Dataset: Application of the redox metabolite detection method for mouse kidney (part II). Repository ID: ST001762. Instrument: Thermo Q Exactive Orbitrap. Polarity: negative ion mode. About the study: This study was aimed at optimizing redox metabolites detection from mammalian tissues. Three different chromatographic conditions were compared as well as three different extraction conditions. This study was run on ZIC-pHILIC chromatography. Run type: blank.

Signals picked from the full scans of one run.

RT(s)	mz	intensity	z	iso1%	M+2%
138	252.087	7.6e4	-	-	-
138	354.156	7.0e4	-	-	-
139	298.129	4.4e5	-	-	-
139	477.273	3.1e5	1	33	-
139	293.150	2.4e5	-	-	-
139	301.129	2.3e5	-	-	-
139	327.109	1.1e5	-	-	-
139	290.103	8.4e4	-	-	-
139	264.160	4.5e5	-	-	-
139	254.103	4.4e5	-	-	-
139	213.077	4.0e5	-	-	-
139	213.186	3.4e5	-	-	-
139	278.140	3.3e5	-	-	-
139	144.111	3.1e5	-	-	-
139	311.114	3.1e5	-	-	-
139	215.056	2.8e5	-	-	-
139	317.144	2.8e5	-	-	-
139	135.045	2.5e5	-	-	-
139	282.135	2.4e5	-	-	-
139	194.054	2.2e5	-	-	-
139	205.160	2.2e5	-	-	-
139	291.124	2.2e5	-	-	-
139	173.587	2.1e5	-	-	-
139	347.150	2.0e5	-	-	-
139	263.129	1.8e5	-	-	-
139	201.113	1.5e5	-	-	-
139	296.114	1.5e5	-	-	-
139	251.165	1.5e5	-	-	-
139	225.149	1.5e5	-	-	-
139	291.135	1.4e5	-	-	-
139	240.059	1.4e5	-	-	-
139	139.076	1.4e5	-	-	-
139	459.327	1.4e5	-	-	-
139	266.151	1.3e5	-	-	-
139	384.185	1.3e5	-	-	-
139	244.985	1.2e5	-	-	-
139	241.119	1.2e5	-	-	-
139	259.082	1.2e5	-	-	-
139	255.124	1.2e5	-	-	-
139	277.155	1.1e5	-	-	-
